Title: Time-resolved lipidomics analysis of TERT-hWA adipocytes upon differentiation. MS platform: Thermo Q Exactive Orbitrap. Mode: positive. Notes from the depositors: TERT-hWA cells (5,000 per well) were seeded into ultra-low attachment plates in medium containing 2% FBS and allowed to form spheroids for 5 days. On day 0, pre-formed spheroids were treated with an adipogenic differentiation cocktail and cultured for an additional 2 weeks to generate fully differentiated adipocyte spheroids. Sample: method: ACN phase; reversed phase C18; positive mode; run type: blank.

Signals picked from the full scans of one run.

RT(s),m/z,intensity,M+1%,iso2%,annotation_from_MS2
252,540.4479,3.5e5,35,-,
252,376.3190,3.1e5,28,-,
252,354.3370,2.9e5,22,-,
255,399.3950,3.1e5,26,-,
255,389.2092,3.1e5,26,-,
255,384.2537,2.5e5,-,-,C24H34NO3+
255,582.2082,1.5e5,53,38,
258,496.4216,4.8e5,24,-,C26H58NO7+
258,623.4535,1.6e5,70,-,
260,554.1769,3.8e5,48,32,
260,601.4406,1.8e5,66,-,
263,452.3953,5.4e5,25,-,
263,579.4274,1.6e5,78,-,
268,557.4144,1.8e5,61,-,
268,256.2638,1.5e5,19,-,
271,408.3690,5.7e5,21,-,
271,535.4013,1.9e5,64,-,
274,504.3247,3.3e5,-,-,
274,459.2667,2.3e5,-,-,
274,476.2934,2.0e5,-,-,
274,513.3881,1.7e5,59,-,
279,364.3425,5.0e5,21,-,
279,392.3739,1.8e5,25,-,
279,491.3747,1.5e5,55,-,
282,469.3617,1.6e5,48,-,
284,431.3850,1.3e6,30,-,
284,408.3094,8.2e5,24,-,
284,424.2826,1.7e5,-,-,
287,393.2898,2.6e5,14,-,
287,303.2897,1.6e5,-,-,C18H39O3+
287,348.3475,1.6e5,24,-,
287,363.2532,1.6e5,20,-,
290,374.2220,1.8e5,-,-,
295,472.3792,1.7e5,-,-,
298,902.3952,1.9e5,-,-,
306,431.3850,1.0e6,22,-,
306,408.3096,6.4e5,-,-,
306,725.5217,1.5e5,86,-,
309,703.5087,1.9e5,77,-,
309,406.3298,1.7e5,34,18,C23H45NNaO3+
309,384.3477,1.6e5,26,-,
309,429.4058,1.5e5,-,-,
311,681.4954,2.5e5,69,-,
314,659.4826,2.4e5,66,-,
317,448.3216,1.2e6,35,-,
317,637.4693,2.7e5,77,-,
317,656.2269,1.4e5,60,35,
320,628.1957,5.8e5,61,41,
322,615.4562,2.6e5,67,-,
325,593.4429,2.7e5,69,-,
325,358.2509,2.2e5,22,-,
328,284.2951,8.0e5,20,-,
328,634.4476,3.8e5,-,-,
328,571.4298,2.4e5,78,-,
331,549.4170,2.3e5,61,-,
331,358.8543,1.4e5,-,-,
336,803.5441,5.9e5,52,17,
336,527.4039,2.0e5,52,-,
341,391.2848,1.8e7,26,-,
341,436.3427,1.8e7,29,5,
341,413.2668,9.9e6,26,4,
341,429.2409,2.1e6,29,2,
341,310.3108,4.5e5,22,-,
341,422.3270,4.4e5,22,-,
341,454.2935,4.1e5,34,-,
341,450.3583,2.3e5,32,-,
341,505.3898,1.5e5,65,-,
341,493.4091,1.4e5,-,-,
347,300.8958,2.3e5,-,-,
347,478.3361,1.4e5,20,-,
350,371.3160,2.4e7,23,3,Di(2-ethylhexyl) adipate; C22H42O4 [M+H]+
350,416.3738,2.4e7,25,4,
350,393.2978,1.6e7,25,4,
350,388.3426,1.1e7,25,3,C22H42O4 [M+NH4]+
350,409.2720,1.8e6,24,6,
350,783.5752,1.2e6,54,-,
350,259.1907,5.9e5,-,-,
350,402.3581,5.5e5,23,-,
350,472.4366,3.2e5,25,-,
350,562.3665,3.0e5,37,-,
350,444.4050,2.9e5,-,-,
350,458.4207,2.1e5,-,-,
350,368.8831,2.0e5,-,-,
350,430.3897,1.8e5,-,-,
352,336.3263,3.8e5,24,-,C22H41NO [M+H]+
352,550.3899,2.0e5,-,-,
355,590.3978,4.9e5,42,9,
355,545.3400,3.5e5,37,-,
355,567.3220,1.7e5,41,-,
358,478.1788,2.2e5,49,29,
360,560.4236,2.0e5,-,-,
360,538.1457,1.7e5,50,33,
363,504.3609,3.2e6,34,6,
366,476.3296,2.2e6,32,-,
366,459.3029,7.2e5,31,-,
366,481.2849,7.0e5,31,-,
366,519.3606,1.4e5,-,-,
368,338.3421,4.2e5,20,-,
368,497.2589,2.1e5,30,-,
371,457.3320,3.0e5,-,-,
374,702.2146,5.3e5,62,49,
376,983.5662,2.4e5,69,28,
376,962.6360,1.6e5,63,24,
382,368.4256,2.4e5,29,-,
382,476.3520,1.8e5,-,-,
384,419.3162,1.8e6,30,4,
384,441.2982,1.6e6,27,-,
387,464.3743,1.8e6,30,5,
392,457.2722,3.6e5,30,-,
398,548.3873,5.2e6,35,7,
398,503.3292,3.8e6,32,6,
398,520.3559,2.3e6,34,6,
398,525.3113,8.4e5,30,-,
398,604.4499,4.9e5,39,-,
398,450.3374,4.2e5,26,-,
398,472.3193,3.1e5,36,-,
398,541.2852,2.3e5,-,-,
398,590.4339,2.3e5,-,-,
398,576.4186,1.7e5,-,-,
400,442.3320,1.6e5,42,-,
406,404.3318,1.5e5,31,-,
408,312.3265,3.8e5,21,-,
414,338.3421,1.8e7,23,3,
414,360.3240,1.7e6,22,-,
414,675.6774,9.4e5,49,-,C44H87N2O2+
414,383.4001,4.8e5,27,-,
414,355.3687,3.6e5,-,-,
414,697.6593,2.3e5,51,-,C44H86N2NaO2+
414,376.2981,2.2e5,30,-,
414,488.3954,1.4e5,-,-,
416,455.3139,1.9e6,29,5,
416,478.3900,1.8e6,33,6,
416,433.3320,1.8e6,30,4,
416,493.3508,1.4e5,36,-,
422,471.2880,2.8e5,30,-,
422,575.3741,1.6e5,33,-,
424,552.1976,9.9e5,49,32,
424,580.2287,1.6e5,48,28,
427,612.1642,2.4e5,52,34,
430,776.2333,3.9e5,71,60,
435,647.4231,6.9e5,42,-,
435,710.4916,4.9e5,47,-,
435,687.4158,1.8e5,-,-,
438,1159.6865,1.6e5,53,28,
440,432.3268,2.4e5,-,-,
443,534.4524,3.0e5,34,-,
443,549.4716,1.8e5,-,-,
443,436.8711,1.6e5,-,-,
445,534.3952,5.4e5,36,-,
445,510.3561,2.7e5,35,-,
448,447.3475,2.1e7,31,5,
448,492.4054,1.6e7,33,6,C30H54NO4+
448,469.3296,1.5e7,31,5,
448,485.3035,3.1e6,32,6,
448,915.6694,1.7e6,64,21,
448,859.6066,3.5e5,49,16,
448,520.4368,3.3e5,33,-,
448,366.3734,2.4e5,-,-,
448,694.4599,1.7e5,-,-,
448,666.4289,1.7e5,-,-,
448,931.6437,1.4e5,55,27,
464,576.4055,2.5e5,36,-,
467,548.4681,4.6e5,-,-,
467,929.6851,3.2e5,60,20,
467,649.4023,1.8e5,-,-,
467,307.1906,1.7e5,-,-,
472,461.3633,2.5e6,31,5,
472,506.4213,2.0e6,34,6,C31H56NO4+
472,425.3633,4.4e5,30,-,
472,470.4211,3.2e5,34,-,
475,483.3454,2.2e6,31,6,
475,499.3192,5.0e5,31,7,
491,516.4270,3.1e5,33,-,C29H54O6 [M+NH4]+
491,850.2527,2.7e5,78,71,
491,521.3824,2.5e5,28,-,C29H54O6 [M+Na]+
491,544.4583,1.5e5,36,-,
494,694.4609,3.0e5,50,-,
494,722.4920,2.1e5,54,-,
496,366.3736,1.9e5,-,-,
496,686.1834,1.6e5,65,50,
499,467.3174,2.7e5,23,-,
499,490.3934,1.9e5,36,-,
502,626.2166,1.3e6,57,38,
502,475.3792,1.8e5,36,-,
502,497.3612,1.8e5,44,-,C30H50NaO4+
502,654.2481,1.4e5,66,43,
512,553.3909,2.9e5,34,-,
512,531.4089,1.9e5,34,-,
528,608.4687,2.1e5,47,-,
528,506.4006,1.5e5,-,-,
531,1194.8209,2.2e5,88,36,
539,422.3427,1.9e5,-,-,
552,924.2719,1.9e5,83,78,
555,652.4505,2.1e5,-,-,
569,752.4899,7.1e5,55,17,
569,738.5235,3.5e5,50,-,
569,547.4004,3.0e5,29,-,
569,647.4237,2.8e5,51,-,
569,353.2479,2.4e5,-,-,
569,443.2800,2.1e5,32,-,
569,544.4584,2.0e5,36,-,C31H58O6 [M+NH4]+
569,549.4139,1.7e5,32,-,C31H58O6 [M+Na]+
569,710.4921,1.6e5,-,-,
569,715.4475,1.5e5,-,-,
569,383.2222,1.4e5,-,-,
571,700.2356,6.3e5,65,47,
571,569.3825,2.6e5,37,-,
579,536.1667,1.8e6,48,31,
596,539.4084,1.9e5,41,-,
598,517.4265,1.7e5,35,-,
601,732.5551,3.4e5,38,11,
612,998.2907,1.6e5,84,78,
620,509.5053,4.0e5,35,-,C32H65N2O2+
620,554.5633,1.9e5,45,-,
622,531.4872,2.4e5,36,-,
628,553.4240,3.3e5,39,-,
628,576.4999,1.6e5,38,-,
631,335.1258,5.1e5,-,-,
631,531.4420,2.3e5,41,-,
631,736.6098,1.4e5,45,-,
633,513.3716,3.8e5,36,-,
633,383.2047,3.3e5,-,-,C18H32NaO7+
633,351.0998,1.8e5,-,-,
641,774.2527,1.4e5,-,-,
644,753.6135,2.9e5,47,-,
649,663.4542,9.3e7,46,11,Tris(2;4-di-tert-butylphenyl)phosphate; C42H63O4P [M+H]+
649,680.4804,8.0e7,47,11,
649,708.5114,4.5e7,50,12,
649,685.4354,2.0e7,47,11,
649,764.5740,1.1e7,55,14,
649,750.5580,4.3e6,57,16,
649,701.4096,3.8e6,45,14,
649,723.5099,3.8e6,51,14,
649,736.5424,2.4e6,54,15,
649,694.4959,1.9e6,44,13,
649,726.4619,1.6e6,58,12,
649,778.5907,9.0e5,45,16,
649,722.5284,5.9e5,-,-,
649,753.4237,5.0e5,54,-,
649,784.5266,4.4e5,59,-,
649,796.5638,3.2e5,60,-,
649,745.4917,2.9e5,46,-,
649,721.5075,2.7e5,-,-,
649,796.5267,2.0e5,41,-,
649,821.4107,1.6e5,-,-,
649,777.5685,1.4e5,-,-,
652,1075.7129,3.4e5,72,21,
652,792.6062,2.9e5,62,-,
652,708.5630,2.0e5,54,-,
652,824.5226,1.9e5,39,-,
655,610.1847,9.2e6,58,41,
671,372.1365,1.9e5,-,-,
674,550.2185,1.9e5,49,-,
676,537.3959,3.2e5,38,-,
676,532.4406,1.8e5,-,-,
682,436.3429,1.5e6,30,5,
684,324.2174,7.6e5,-,-,C18H30NO4+
687,358.2017,6.2e5,-,-,
687,416.3742,1.9e5,-,-,
706,374.0635,2.6e5,-,-,
706,414.1837,1.7e5,-,-,
714,537.5363,1.2e7,37,8,
714,559.5181,7.0e6,38,7,
714,582.5940,4.5e6,39,8,
714,575.4921,5.2e5,38,-,
714,638.6567,5.1e5,47,12,
714,624.6412,2.2e5,45,-,
714,568.5786,1.8e5,36,-,
719,712.2348,1.4e5,-,-,
722,684.2039,1.4e7,67,50,
735,679.4320,6.7e5,46,10,
735,724.4895,4.9e5,47,-,
735,717.3878,2.9e5,46,-,
738,744.1710,3.9e5,73,55,
738,325.2209,1.5e5,-,-,
754,624.2374,3.7e6,59,40,
770,529.4628,2.0e5,-,-,
770,597.4867,1.7e5,-,-,
788,548.5048,1.7e7,39,8,C35H66NO3+
788,569.4339,6.6e6,39,9,
788,576.5358,5.3e6,42,9,
788,553.4599,2.4e6,39,8,
788,475.4156,5.8e5,34,-,
788,562.5205,3.2e5,38,-,
788,531.4780,2.9e5,40,-,
794,758.2228,8.4e6,73,57,
810,565.5677,6.0e6,40,8,
810,587.5494,3.6e6,38,8,
810,610.6255,1.9e6,42,8,
810,666.6881,3.0e5,46,-,
810,603.5233,2.9e5,45,-,
810,643.5281,2.6e5,49,-,
810,638.5727,2.1e5,41,-,
815,818.1896,2.0e5,73,62,
818,617.5126,1.9e5,43,-,
831,698.2563,6.5e6,67,49,
831,726.2875,1.9e5,65,46,
863,832.2418,2.5e6,84,68,
866,647.4598,5.9e6,47,12,
866,429.2410,6.7e5,30,7,
901,772.2750,2.7e6,77,61,
904,593.5991,1.2e6,42,9,
904,615.5809,7.2e5,44,10,
904,638.6570,3.3e5,49,-,
922,906.2607,7.4e5,85,76,
963,846.2939,5.5e5,81,69,
976,980.2798,3.8e5,89,78,
1008,351.0998,2.7e5,-,-,
1019,737.5743,2.2e5,48,-,
1029,1055.2995,3.0e5,100,62,
1029,1054.2989,2.7e5,-,-,
1074,1128.3182,2.7e5,96,109,
1112,828.8109,1.5e5,-,-,
1173,556.8609,4.4e5,-,-,
1181,705.5838,1.9e5,50,-,
1234,359.2409,2.1e5,-,-,
1234,900.8030,1.7e5,71,-,
1237,905.7577,1.9e5,59,-,
1237,848.7707,1.7e5,56,-,
1237,853.7268,1.5e5,67,-,
1240,430.9145,1.4e6,-,-,
1242,498.9022,9.2e5,-,-,
1242,702.8646,3.1e5,-,-,
1242,692.8359,2.6e5,-,-,
1245,874.7870,2.8e5,59,-,
1245,879.7422,2.8e5,63,-,
1245,838.8395,1.4e5,-,-,
1248,634.8772,4.2e5,-,-,
1250,735.5400,3.4e5,61,-,
1250,730.5849,1.9e5,55,-,
1255,566.8897,5.9e5,-,-,
1255,770.8520,2.1e5,-,-,
1263,624.8484,3.4e5,-,-,
1269,760.8233,2.3e5,-,-,
1279,317.1154,2.1e5,-,-,
1290,902.8184,2.6e5,61,24,TG 54:3; C57H104O6 [M+NH4]+
1290,907.7739,2.5e5,58,21,
1301,876.8030,3.1e5,60,21,TG 52:2; C55H102O6 [M+NH4]+
1301,881.7580,2.8e5,60,17,
1303,300.2902,1.5e5,-,-,
1311,855.7425,1.5e5,48,-,
1311,850.7867,1.5e5,65,-,
1328,558.8579,1.5e5,-,-,
1394,546.8322,1.9e5,-,-,
1600,306.3007,2.6e5,-,-,
1611,388.3428,3.0e5,-,-,
1616,438.3797,6.3e5,-,-,C23H52NO6+
1624,319.2248,1.7e5,-,-,
1627,549.5082,1.5e6,20,-,
1627,277.1287,5.8e5,-,-,C12H21O7+
1627,328.0818,2.6e5,-,-,
1627,562.3666,1.7e5,-,-,
1627,356.2796,1.5e5,-,-,
1630,314.1472,6.6e5,-,-,
1632,255.1595,2.9e5,-,-,
1632,546.3438,1.4e5,-,-,
1632,257.1903,1.4e5,-,-,
1635,391.2848,8.8e6,-,-,
1635,419.3162,6.2e5,-,-,C26H43O4+
1635,361.2226,3.8e5,-,-,Tributyl citrate; C18H32O7 [M+H]+
1637,548.5048,3.7e6,-,-,C35H66NO3+
1637,371.3161,8.0e5,-,-,C22H43O4+
1637,304.2487,7.5e5,-,-,
1637,259.1908,5.5e5,-,-,
1637,288.9557,5.0e5,-,-,
1637,271.1462,4.5e5,-,-,
1637,475.4156,1.9e5,-,-,
1637,492.4421,1.8e5,-,-,
1640,330.0090,2.8e5,-,-,
1640,251.0005,2.4e5,-,-,
1640,262.9130,2.1e5,-,-,
1640,459.3030,1.7e5,36,-,
1643,331.0025,8.7e5,-,-,
1643,369.1255,6.9e5,-,-,C21H22O4P+
1643,526.4325,4.3e5,-,-,C27H60NO8+
1643,378.2492,3.5e5,-,-,
1643,328.0119,3.0e5,-,-,
1643,399.2299,3.0e5,-,-,
1643,291.2533,2.4e5,-,-,
1645,392.2882,2.4e6,9,-,
1648,492.4057,5.1e5,-,-,C30H54NO4+
1648,251.0472,4.5e5,-,-,
1648,272.1861,2.2e5,-,-,
1656,420.3198,1.7e5,-,-,
1656,314.1964,1.4e5,-,-,
1659,279.1595,7.1e6,18,-,C16H23O4+
1659,327.0785,1.3e6,-,-,
1659,394.3534,5.2e5,-,-,C21H48NO5+
1661,313.1438,3.1e6,-,-,C19H20O4 [M+H]+
1661,327.0085,2.9e6,-,-,
1661,289.2741,2.9e5,-,-,
1661,275.2586,2.7e5,-,-,
1661,363.1720,1.9e5,-,-,
1661,330.9003,1.8e5,-,-,
1661,315.2534,1.6e5,-,-,
1664,284.9616,1.6e6,7,94,C6H12Cl3O4P [M+H]+
1664,287.2221,4.4e5,-,-,
1664,253.1802,1.7e5,-,-,
1664,378.2129,1.4e5,-,-,
1664,422.3270,1.4e5,-,-,
